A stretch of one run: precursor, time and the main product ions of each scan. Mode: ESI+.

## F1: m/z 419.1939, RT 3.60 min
<peaks>
110.058 / 373
114.103 / 291
127.040 / 343
151.087 / 281
182.082 / 390
202.088 / 287
204.114 / 310
214.124 / 500
218.079 / 279
225.121 / 293
238.118 / 517
256.136 / 771
273.168 / 333
280.143 / 635
298.151 / 385
315.183 / 999
344.160 / 304
383.161 / 276
400.148 / 281
401.167 / 272
403.183 / 322
417.179 / 444
</peaks>

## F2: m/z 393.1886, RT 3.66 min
<peaks>
147.092 / 236
148.077 / 539
165.054 / 259
191.084 / 357
192.086 / 238
219.079 / 305
228.101 / 236
243.114 / 360
265.123 / 259
267.134 / 254
272.093 / 518
274.111 / 320
288.137 / 454
289.120 / 450
299.102 / 244
300.089 / 436
331.139 / 591
359.137 / 372
374.169 / 375
375.162 / 272
391.189 / 465
393.189 / 999
</peaks>

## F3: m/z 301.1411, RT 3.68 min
<peaks>
133.079 / 355
138.127 / 440
148.103 / 627
149.071 / 407
159.093 / 416
161.108 / 500
163.091 / 355
164.096 / 744
165.105 / 400
175.086 / 538
177.102 / 999
207.112 / 394
211.113 / 381
219.114 / 348
221.129 / 477
221.168 / 411
258.128 / 392
281.153 / 379
284.140 / 357
299.161 / 551
299.199 / 377
301.144 / 685
</peaks>

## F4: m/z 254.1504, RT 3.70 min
<peaks>
133.078 / 626
134.086 / 538
135.093 / 953
136.077 / 683
145.077 / 689
147.092 / 999
148.099 / 515
159.092 / 947
161.070 / 482
161.108 / 981
163.087 / 955
173.109 / 548
175.087 / 844
177.103 / 607
179.153 / 484
189.104 / 470
191.120 / 879
195.113 / 673
207.114 / 465
210.135 / 457
219.114 / 952
237.125 / 629
</peaks>

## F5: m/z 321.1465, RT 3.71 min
<peaks>
103.055 / 207
155.081 / 259
160.092 / 202
175.086 / 245
186.113 / 230
191.120 / 207
201.102 / 303
213.100 / 385
214.100 / 318
216.112 / 296
232.109 / 519
241.133 / 374
243.114 / 487
244.110 / 288
261.127 / 230
262.123 / 230
302.152 / 271
303.137 / 355
304.132 / 335
305.149 / 220
319.167 / 525
321.147 / 999
</peaks>

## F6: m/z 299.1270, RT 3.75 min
<peaks>
87.046 / 95
108.045 / 128
136.040 / 112
148.077 / 144
150.056 / 125
150.093 / 143
160.040 / 120
160.077 / 192
166.088 / 136
175.088 / 115
176.072 / 160
178.087 / 437
194.083 / 999
195.086 / 90
203.083 / 93
204.067 / 132
218.082 / 80
221.093 / 135
222.078 / 509
236.093 / 167
246.078 / 282
264.088 / 164
</peaks>

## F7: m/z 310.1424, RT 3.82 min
<peaks>
135.093 / 381
145.078 / 317
147.090 / 297
149.108 / 364
161.073 / 383
161.108 / 349
163.089 / 390
163.124 / 523
175.086 / 333
181.135 / 479
191.118 / 789
195.113 / 321
199.146 / 540
203.118 / 329
205.100 / 402
207.113 / 999
215.119 / 327
217.141 / 314
223.111 / 365
233.131 / 301
251.140 / 405
253.155 / 321
</peaks>

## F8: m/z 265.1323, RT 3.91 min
<peaks>
123.092 / 464
133.077 / 554
134.099 / 651
147.093 / 651
149.108 / 592
150.108 / 455
151.088 / 621
159.092 / 571
161.110 / 664
162.091 / 450
165.067 / 580
173.108 / 619
175.087 / 574
175.123 / 643
181.134 / 684
189.103 / 598
201.104 / 844
205.133 / 567
219.113 / 999
229.136 / 932
247.146 / 466
263.141 / 649
</peaks>

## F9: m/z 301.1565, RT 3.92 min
<peaks>
105.069 / 686
109.077 / 417
121.067 / 999
133.076 / 519
137.111 / 553
145.078 / 458
147.090 / 444
159.092 / 502
171.094 / 417
173.109 / 880
174.112 / 402
175.088 / 441
175.123 / 434
189.106 / 407
191.082 / 424
199.087 / 405
203.127 / 434
212.115 / 570
239.119 / 492
299.156 / 597
299.193 / 463
301.156 / 793
</peaks>

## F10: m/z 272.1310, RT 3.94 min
<peaks>
87.046 / 29
105.071 / 30
141.071 / 27
143.073 / 22
145.076 / 21
147.094 / 21
156.082 / 128
157.085 / 24
158.100 / 46
167.074 / 34
168.082 / 54
169.076 / 28
184.084 / 22
186.093 / 999
187.096 / 160
229.097 / 24
272.131 / 246
</peaks>

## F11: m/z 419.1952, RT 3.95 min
<peaks>
123.047 / 235
137.072 / 290
161.073 / 260
180.100 / 248
184.074 / 287
215.119 / 234
222.115 / 609
232.101 / 249
270.120 / 248
273.136 / 321
274.113 / 264
293.155 / 234
293.186 / 351
305.156 / 313
359.181 / 262
400.181 / 329
401.180 / 312
402.172 / 237
403.197 / 327
417.179 / 380
417.212 / 702
419.194 / 999
</peaks>

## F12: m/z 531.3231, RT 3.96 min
<peaks>
123.044 / 41
165.056 / 68
222.115 / 999
223.117 / 127
293.189 / 855
294.192 / 131
531.322 / 195
</peaks>

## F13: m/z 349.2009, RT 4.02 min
<peaks>
121.075 / 46
146.083 / 46
149.108 / 49
159.093 / 68
161.109 / 286
162.112 / 50
163.125 / 67
164.072 / 48
187.125 / 63
204.114 / 50
220.110 / 61
221.130 / 123
222.136 / 60
244.146 / 130
261.124 / 49
287.153 / 237
288.153 / 67
290.152 / 999
291.155 / 119
332.172 / 66
347.164 / 165
349.198 / 190
</peaks>

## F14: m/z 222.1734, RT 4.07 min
<peaks>
80.050 / 31
110.098 / 31
121.077 / 202
122.084 / 208
123.091 / 47
130.064 / 40
133.078 / 46
135.091 / 124
136.110 / 47
137.108 / 39
139.086 / 67
146.083 / 33
147.093 / 44
148.102 / 63
150.116 / 33
151.088 / 36
161.109 / 47
163.125 / 999
164.128 / 126
165.137 / 35
177.140 / 54
205.135 / 104
</peaks>

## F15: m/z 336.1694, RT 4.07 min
<peaks>
122.061 / 490
134.061 / 790
136.076 / 632
147.093 / 829
149.108 / 657
162.092 / 545
162.130 / 623
163.090 / 671
175.089 / 735
175.124 / 565
179.084 / 623
191.117 / 738
201.104 / 501
202.091 / 557
229.138 / 504
235.114 / 473
241.098 / 476
247.110 / 829
247.143 / 495
249.127 / 635
334.181 / 860
336.168 / 999
</peaks>

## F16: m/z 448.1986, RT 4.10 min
<peaks>
127.041 / 82
134.062 / 81
221.129 / 80
231.112 / 75
247.109 / 89
259.122 / 999
260.125 / 180
261.129 / 78
284.119 / 245
301.145 / 87
302.130 / 207
303.127 / 94
304.165 / 78
306.151 / 80
343.152 / 81
406.175 / 162
428.188 / 106
432.180 / 98
445.210 / 110
446.203 / 183
446.231 / 195
448.202 / 379
</peaks>

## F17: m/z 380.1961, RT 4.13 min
<peaks>
123.044 / 280
127.041 / 445
147.047 / 298
162.091 / 409
163.123 / 420
180.067 / 262
189.106 / 293
192.103 / 999
234.127 / 287
244.101 / 283
249.124 / 281
251.147 / 290
254.123 / 290
257.132 / 293
270.120 / 270
288.089 / 307
289.153 / 259
362.175 / 339
363.166 / 293
378.174 / 328
378.208 / 653
380.193 / 725
</peaks>

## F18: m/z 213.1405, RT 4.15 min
<peaks>
97.078 / 96
103.056 / 323
105.072 / 999
106.072 / 125
118.068 / 87
126.092 / 62
146.086 / 67
147.091 / 87
149.110 / 64
168.080 / 69
169.086 / 78
170.086 / 84
172.107 / 66
173.112 / 58
182.084 / 68
183.137 / 68
185.072 / 76
186.116 / 64
200.099 / 65
211.089 / 66
211.143 / 67
213.142 / 82
</peaks>

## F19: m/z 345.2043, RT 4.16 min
<peaks>
121.075 / 999
131.067 / 594
149.109 / 568
151.090 / 547
159.092 / 789
161.076 / 960
161.108 / 677
174.103 / 699
183.094 / 605
187.088 / 786
191.084 / 594
203.121 / 547
214.120 / 601
215.119 / 876
217.099 / 626
217.135 / 587
227.119 / 681
229.092 / 691
229.139 / 568
255.146 / 597
327.190 / 583
343.176 / 832
</peaks>

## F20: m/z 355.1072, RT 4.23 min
<peaks>
117.035 / 77
135.045 / 223
145.030 / 210
146.033 / 22
163.041 / 999
164.045 / 79
</peaks>

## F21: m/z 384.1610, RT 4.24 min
<peaks>
95.062 / 907
149.071 / 556
149.107 / 550
158.095 / 733
163.042 / 500
170.099 / 616
185.109 / 531
189.104 / 493
192.107 / 481
220.116 / 525
221.131 / 613
238.104 / 563
249.128 / 506
252.151 / 873
256.109 / 497
262.138 / 506
271.132 / 490
276.150 / 582
282.140 / 525
368.201 / 575
382.182 / 999
382.215 / 993
</peaks>

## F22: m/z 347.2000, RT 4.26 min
<peaks>
105.072 / 338
111.047 / 123
162.091 / 123
179.083 / 258
183.090 / 247
188.100 / 123
199.111 / 134
210.105 / 160
211.107 / 127
213.102 / 117
214.108 / 110
215.081 / 999
216.088 / 134
217.099 / 114
238.110 / 109
286.152 / 102
299.149 / 141
301.158 / 139
329.157 / 117
331.175 / 134
345.150 / 131
345.190 / 280
</peaks>

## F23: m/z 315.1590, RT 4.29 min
<peaks>
118.069 / 409
122.098 / 999
127.040 / 423
135.092 / 407
147.093 / 425
148.095 / 381
152.145 / 641
162.093 / 433
175.124 / 416
179.083 / 680
180.103 / 639
188.110 / 641
206.118 / 479
208.139 / 375
209.107 / 418
211.111 / 468
220.101 / 533
223.109 / 561
224.096 / 722
224.165 / 505
234.117 / 559
242.131 / 373
</peaks>

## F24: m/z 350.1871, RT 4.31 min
<peaks>
98.062 / 136
108.046 / 107
132.082 / 254
148.079 / 58
160.078 / 242
162.093 / 70
163.053 / 157
166.089 / 54
184.100 / 78
187.089 / 58
202.103 / 53
205.098 / 141
230.097 / 111
245.132 / 104
249.091 / 52
263.144 / 55
273.128 / 54
290.154 / 356
291.139 / 999
292.141 / 130
333.160 / 70
350.187 / 458
</peaks>

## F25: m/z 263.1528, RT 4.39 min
<peaks>
83.050 / 194
94.068 / 348
111.046 / 999
120.047 / 296
127.041 / 132
135.093 / 172
137.072 / 213
145.078 / 140
149.110 / 152
150.057 / 126
161.076 / 151
161.110 / 160
163.124 / 126
164.075 / 172
177.103 / 121
189.103 / 137
204.104 / 225
205.106 / 120
206.122 / 135
215.121 / 125
245.131 / 261
261.165 / 157
</peaks>

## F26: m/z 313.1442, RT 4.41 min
<peaks>
108.047 / 72
135.057 / 58
136.041 / 107
150.057 / 120
160.041 / 112
164.109 / 411
180.104 / 204
189.105 / 93
208.100 / 985
209.103 / 98
210.114 / 220
218.084 / 91
220.100 / 80
222.115 / 63
223.111 / 132
232.099 / 73
235.111 / 181
236.095 / 999
237.099 / 163
250.110 / 251
260.095 / 304
278.105 / 184
</peaks>

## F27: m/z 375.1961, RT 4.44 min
<peaks>
137.070 / 313
146.097 / 359
156.082 / 467
168.084 / 488
180.082 / 340
182.097 / 442
186.095 / 579
196.114 / 359
205.133 / 337
210.132 / 347
224.145 / 765
236.145 / 764
254.158 / 562
256.140 / 430
259.142 / 317
268.138 / 645
280.135 / 335
287.108 / 442
298.148 / 510
315.174 / 617
373.181 / 623
375.196 / 999
</peaks>

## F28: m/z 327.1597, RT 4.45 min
<peaks>
105.072 / 918
111.045 / 612
147.093 / 647
160.109 / 550
163.127 / 527
167.080 / 592
184.081 / 596
193.103 / 999
201.111 / 500
203.097 / 476
214.102 / 495
222.117 / 666
223.088 / 647
232.105 / 519
237.117 / 650
251.118 / 577
257.140 / 681
266.136 / 585
281.159 / 573
308.139 / 507
325.175 / 886
325.207 / 542
</peaks>

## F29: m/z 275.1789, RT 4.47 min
<peaks>
118.065 / 564
119.079 / 493
149.110 / 589
170.096 / 454
171.095 / 999
173.076 / 468
173.108 / 476
175.089 / 672
185.109 / 440
187.090 / 859
199.091 / 633
199.125 / 553
200.128 / 696
201.106 / 644
209.110 / 619
213.105 / 608
239.158 / 498
257.169 / 520
258.132 / 534
259.110 / 512
273.166 / 451
275.178 / 958
</peaks>

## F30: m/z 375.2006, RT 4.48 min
<peaks>
82.066 / 139
107.049 / 129
108.046 / 133
137.072 / 159
152.116 / 155
177.105 / 130
187.089 / 188
189.106 / 158
194.084 / 131
203.117 / 143
235.113 / 127
243.091 / 270
244.116 / 145
247.150 / 136
248.135 / 146
273.126 / 127
290.198 / 130
302.136 / 126
315.132 / 141
330.179 / 157
373.187 / 355
375.200 / 999
</peaks>

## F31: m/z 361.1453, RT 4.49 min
<peaks>
107.055 / 311
123.049 / 370
123.094 / 305
177.145 / 388
197.128 / 350
199.084 / 403
213.111 / 334
215.141 / 466
256.099 / 934
271.146 / 573
281.187 / 332
283.115 / 405
284.094 / 571
285.162 / 999
287.181 / 314
315.172 / 500
326.107 / 323
327.173 / 336
341.212 / 356
345.184 / 638
359.169 / 466
359.214 / 883
</peaks>

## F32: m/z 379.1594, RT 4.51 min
<peaks>
111.045 / 352
136.039 / 457
149.116 / 343
163.125 / 384
175.089 / 343
176.085 / 331
182.098 / 400
188.122 / 407
191.083 / 327
203.087 / 329
212.111 / 489
228.107 / 386
249.131 / 521
256.100 / 510
258.112 / 334
264.140 / 336
283.111 / 432
284.098 / 999
285.098 / 409
298.114 / 375
308.101 / 601
377.203 / 951
</peaks>

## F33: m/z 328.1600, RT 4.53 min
<peaks>
111.047 / 178
127.040 / 271
145.030 / 999
145.078 / 189
146.033 / 196
146.086 / 236
149.069 / 194
161.111 / 178
164.080 / 213
174.095 / 262
175.096 / 174
177.057 / 970
197.071 / 175
198.092 / 181
201.109 / 241
202.125 / 665
215.124 / 174
219.118 / 174
258.122 / 303
269.133 / 413
298.138 / 197
326.158 / 226
</peaks>

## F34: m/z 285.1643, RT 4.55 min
<peaks>
103.057 / 468
107.086 / 334
109.080 / 566
120.080 / 401
121.071 / 548
147.094 / 483
149.111 / 353
151.125 / 337
155.061 / 748
163.126 / 473
177.109 / 337
185.111 / 334
187.089 / 387
189.104 / 358
207.186 / 441
213.108 / 999
230.091 / 561
231.119 / 371
241.112 / 398
265.160 / 337
269.172 / 823
283.201 / 521
</peaks>

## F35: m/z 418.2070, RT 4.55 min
<peaks>
95.052 / 352
148.115 / 362
189.104 / 354
205.101 / 408
207.115 / 639
214.133 / 373
220.111 / 373
223.112 / 529
227.090 / 373
228.104 / 352
229.102 / 362
246.118 / 902
268.157 / 352
271.114 / 454
317.165 / 419
360.161 / 368
400.199 / 403
401.172 / 395
402.194 / 373
416.190 / 430
416.226 / 988
418.202 / 999
</peaks>

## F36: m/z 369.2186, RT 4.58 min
<peaks>
105.071 / 362
136.078 / 371
144.085 / 430
164.074 / 559
166.089 / 347
178.089 / 440
187.093 / 351
194.122 / 367
206.157 / 503
220.134 / 704
222.079 / 446
222.117 / 449
222.152 / 573
239.159 / 410
240.138 / 358
250.148 / 999
252.125 / 385
266.180 / 347
309.196 / 525
310.168 / 573
312.184 / 383
367.186 / 426
</peaks>

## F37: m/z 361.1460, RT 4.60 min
<peaks>
149.111 / 654
156.084 / 384
167.076 / 285
168.083 / 999
170.099 / 516
180.084 / 732
182.099 / 431
186.094 / 708
194.099 / 682
196.079 / 724
198.095 / 492
210.094 / 755
212.075 / 336
214.090 / 452
238.091 / 567
242.084 / 531
254.087 / 704
256.099 / 613
266.085 / 623
271.113 / 391
284.097 / 764
301.121 / 361
</peaks>

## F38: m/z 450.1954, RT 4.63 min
<peaks>
134.099 / 648
147.099 / 188
148.114 / 999
149.115 / 195
160.078 / 191
174.091 / 175
202.090 / 398
216.108 / 206
244.103 / 180
260.097 / 271
297.164 / 227
325.158 / 310
327.140 / 633
329.153 / 195
351.139 / 230
355.135 / 797
356.137 / 180
369.151 / 556
373.149 / 337
379.136 / 326
397.148 / 347
448.244 / 187
</peaks>

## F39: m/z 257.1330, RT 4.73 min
<peaks>
93.061 / 635
95.062 / 101
108.044 / 86
108.070 / 87
109.078 / 157
120.070 / 280
121.078 / 154
122.084 / 93
125.049 / 668
145.083 / 112
156.084 / 304
166.077 / 108
172.076 / 97
174.079 / 89
182.058 / 86
185.115 / 88
199.090 / 560
200.096 / 147
211.126 / 472
212.131 / 183
255.151 / 87
257.132 / 999
</peaks>

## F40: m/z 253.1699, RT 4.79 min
<peaks>
80.050 / 61
94.068 / 210
122.086 / 50
123.093 / 63
130.067 / 69
133.076 / 44
133.091 / 49
135.094 / 52
145.078 / 53
148.114 / 221
149.118 / 67
150.058 / 48
150.127 / 64
151.132 / 44
152.075 / 112
165.141 / 88
166.125 / 85
167.157 / 44
176.106 / 71
177.140 / 77
194.121 / 999
195.123 / 155
</peaks>

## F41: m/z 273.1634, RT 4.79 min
<peaks>
103.056 / 379
107.052 / 144
109.078 / 138
126.057 / 270
132.080 / 114
137.110 / 138
147.093 / 164
149.107 / 149
151.088 / 119
159.094 / 284
163.129 / 133
169.077 / 155
175.088 / 125
184.091 / 150
187.126 / 999
188.130 / 164
189.142 / 142
212.079 / 122
213.135 / 118
217.099 / 150
227.123 / 162
273.164 / 614
</peaks>

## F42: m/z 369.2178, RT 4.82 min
<peaks>
105.071 / 566
164.077 / 470
173.107 / 634
176.077 / 391
188.072 / 626
201.110 / 391
203.113 / 368
220.136 / 691
221.110 / 433
222.117 / 416
232.137 / 810
233.141 / 391
240.099 / 374
247.122 / 382
250.149 / 977
266.180 / 999
310.173 / 538
326.150 / 371
333.131 / 467
334.128 / 422
367.181 / 419
367.214 / 374
</peaks>

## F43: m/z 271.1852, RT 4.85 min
<peaks>
95.063 / 144
103.057 / 108
121.068 / 204
138.117 / 240
151.125 / 134
161.109 / 116
163.127 / 111
177.141 / 386
178.142 / 133
181.137 / 364
183.094 / 116
187.122 / 130
193.174 / 165
195.153 / 999
196.157 / 137
199.149 / 108
213.163 / 194
251.216 / 259
252.216 / 141
255.150 / 139
269.228 / 752
271.184 / 130
</peaks>

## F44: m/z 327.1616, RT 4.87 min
<peaks>
94.067 / 81
136.042 / 106
138.057 / 80
150.057 / 78
160.044 / 107
166.053 / 256
178.126 / 460
194.047 / 128
194.121 / 187
222.117 / 984
223.119 / 137
224.133 / 312
234.117 / 106
237.129 / 126
249.128 / 264
250.113 / 999
251.116 / 175
264.128 / 331
267.142 / 96
274.112 / 463
275.118 / 77
292.123 / 307
</peaks>

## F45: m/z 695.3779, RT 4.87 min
<peaks>
165.058 / 8
221.133 / 15
222.117 / 351
223.121 / 35
236.133 / 8
293.192 / 140
294.196 / 28
457.243 / 26
458.246 / 7
474.269 / 15
513.318 / 15
531.328 / 26
532.332 / 8
678.355 / 9
695.382 / 999
</peaks>

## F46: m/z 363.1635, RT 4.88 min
<peaks>
91.056 / 376
103.056 / 363
107.051 / 559
120.084 / 376
131.049 / 438
134.063 / 398
144.084 / 629
177.109 / 491
196.074 / 363
228.105 / 999
236.111 / 838
238.126 / 557
242.089 / 366
254.126 / 534
268.102 / 982
271.113 / 459
272.097 / 876
273.128 / 417
282.118 / 744
284.134 / 482
361.183 / 414
361.221 / 385
</peaks>

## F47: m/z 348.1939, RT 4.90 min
<peaks>
112.114 / 46
123.047 / 999
124.050 / 69
129.141 / 35
137.062 / 36
165.058 / 114
222.117 / 722
223.120 / 91
293.192 / 207
294.193 / 30
</peaks>

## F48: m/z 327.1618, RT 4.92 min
<peaks>
122.062 / 146
138.057 / 110
147.058 / 81
148.041 / 82
160.043 / 103
166.053 / 424
178.126 / 325
190.054 / 80
194.050 / 91
194.121 / 163
222.117 / 662
224.131 / 260
232.101 / 102
234.118 / 94
237.128 / 84
246.118 / 70
249.128 / 270
250.112 / 999
251.115 / 114
264.128 / 278
274.113 / 351
292.123 / 237
</peaks>

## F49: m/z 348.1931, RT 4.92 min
<peaks>
84.083 / 40
112.115 / 90
123.046 / 999
124.051 / 103
129.140 / 50
136.076 / 39
137.063 / 79
144.083 / 35
147.092 / 39
148.111 / 43
165.058 / 186
166.061 / 39
175.128 / 45
201.099 / 38
208.138 / 37
221.136 / 35
222.117 / 895
223.119 / 108
265.123 / 47
293.191 / 307
294.193 / 44
346.194 / 38
</peaks>

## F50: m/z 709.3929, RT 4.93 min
<peaks>
144.077 / 155
178.094 / 153
222.116 / 681
254.100 / 172
279.142 / 246
292.122 / 157
301.141 / 184
305.110 / 166
354.152 / 163
375.172 / 170
385.173 / 157
419.200 / 193
463.223 / 221
469.199 / 157
500.293 / 178
512.258 / 166
515.251 / 159
693.303 / 216
706.320 / 261
707.294 / 348
707.370 / 322
709.390 / 999
</peaks>

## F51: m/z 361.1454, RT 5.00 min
<peaks>
103.056 / 164
107.051 / 137
131.051 / 235
160.042 / 77
182.099 / 137
184.115 / 127
194.099 / 81
210.094 / 97
212.110 / 425
228.105 / 190
237.106 / 76
238.091 / 85
256.101 / 999
257.105 / 141
258.116 / 351
271.113 / 80
283.112 / 210
284.096 / 833
285.098 / 133
298.112 / 202
308.097 / 401
326.108 / 343
</peaks>

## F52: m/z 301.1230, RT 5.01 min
<peaks>
103.056 / 605
105.072 / 999
107.053 / 542
131.051 / 397
133.074 / 382
135.092 / 483
159.095 / 364
182.097 / 468
197.109 / 472
198.099 / 368
203.126 / 438
212.111 / 542
216.157 / 371
227.119 / 773
229.139 / 360
240.124 / 357
242.131 / 382
256.102 / 702
281.133 / 568
282.144 / 357
283.184 / 628
285.200 / 865
</peaks>

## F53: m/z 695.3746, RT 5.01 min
<peaks>
163.043 / 55
165.055 / 48
220.098 / 94
222.116 / 692
223.116 / 148
291.178 / 75
293.190 / 364
294.194 / 88
397.194 / 45
455.225 / 45
457.240 / 62
511.293 / 50
529.314 / 59
531.323 / 229
532.327 / 64
600.779 / 45
622.034 / 45
677.339 / 49
692.286 / 55
692.342 / 61
693.359 / 999
695.375 / 831
</peaks>

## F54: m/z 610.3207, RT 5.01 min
<peaks>
135.095 / 207
137.070 / 252
188.101 / 169
194.090 / 188
222.086 / 212
222.115 / 999
232.110 / 193
240.140 / 210
243.104 / 169
251.115 / 175
278.130 / 184
306.135 / 182
356.152 / 390
358.167 / 323
548.257 / 173
590.281 / 193
591.304 / 193
593.289 / 212
594.247 / 239
607.294 / 306
608.311 / 672
610.315 / 841
</peaks>

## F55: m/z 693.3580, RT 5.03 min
<peaks>
111.045 / 109
192.122 / 97
194.080 / 158
222.115 / 844
223.120 / 94
274.094 / 95
293.187 / 450
294.195 / 132
297.172 / 96
347.180 / 105
352.162 / 129
384.165 / 110
394.173 / 100
401.238 / 99
457.244 / 131
529.308 / 125
531.323 / 176
604.305 / 105
690.300 / 157
690.338 / 147
691.331 / 233
693.357 / 999
</peaks>

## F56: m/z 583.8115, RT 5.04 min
<peaks>
123.047 / 80
127.041 / 76
165.057 / 157
198.089 / 69
199.092 / 76
222.115 / 999
223.118 / 163
223.149 / 66
228.108 / 67
270.073 / 67
293.191 / 175
360.160 / 77
384.154 / 79
385.145 / 67
453.203 / 69
457.733 / 135
472.257 / 94
549.285 / 69
567.244 / 66
581.274 / 114
582.257 / 149
583.813 / 559
</peaks>

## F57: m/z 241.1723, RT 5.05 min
<peaks>
94.065 / 47
97.082 / 43
103.056 / 268
105.071 / 999
106.077 / 143
131.062 / 41
133.088 / 59
136.093 / 66
137.108 / 41
145.078 / 43
147.078 / 41
149.118 / 54
167.059 / 44
169.086 / 57
170.060 / 47
171.067 / 59
172.078 / 59
199.081 / 45
201.108 / 45
224.120 / 54
224.143 / 45
241.173 / 59
</peaks>

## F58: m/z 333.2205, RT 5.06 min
<peaks>
109.078 / 126
132.086 / 139
133.080 / 205
151.087 / 191
174.095 / 185
177.102 / 192
200.129 / 189
201.103 / 178
202.095 / 132
205.101 / 178
217.093 / 167
226.124 / 208
227.118 / 262
228.143 / 129
229.104 / 135
245.130 / 541
246.135 / 187
263.145 / 199
272.128 / 145
315.213 / 294
331.205 / 152
333.219 / 999
</peaks>

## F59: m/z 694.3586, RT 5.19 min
<peaks>
111.045 / 62
123.043 / 59
165.052 / 57
222.113 / 796
223.115 / 149
250.113 / 56
293.187 / 319
384.137 / 66
458.231 / 59
493.269 / 161
493.772 / 84
513.301 / 68
531.314 / 75
575.281 / 67
603.327 / 57
612.337 / 78
622.023 / 56
686.346 / 71
691.313 / 55
692.297 / 68
692.331 / 81
694.359 / 999
</peaks>

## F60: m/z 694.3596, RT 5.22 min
<peaks>
100.079 / 49
112.115 / 63
123.044 / 76
138.074 / 42
165.056 / 59
214.084 / 41
221.127 / 54
222.113 / 786
223.116 / 162
293.186 / 275
294.188 / 58
394.141 / 44
457.729 / 57
458.237 / 43
493.270 / 144
493.769 / 76
494.271 / 49
534.204 / 38
575.301 / 45
612.337 / 43
612.837 / 48
694.359 / 999
</peaks>

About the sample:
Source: Solanum tuberosum
Acquired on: maXis Impact
Study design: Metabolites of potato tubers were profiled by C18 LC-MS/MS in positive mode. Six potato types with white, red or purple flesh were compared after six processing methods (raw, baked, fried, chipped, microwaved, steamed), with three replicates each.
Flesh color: White
Strain: Russet Burbank
Material: potato tuber
Treatment: Chips
Method: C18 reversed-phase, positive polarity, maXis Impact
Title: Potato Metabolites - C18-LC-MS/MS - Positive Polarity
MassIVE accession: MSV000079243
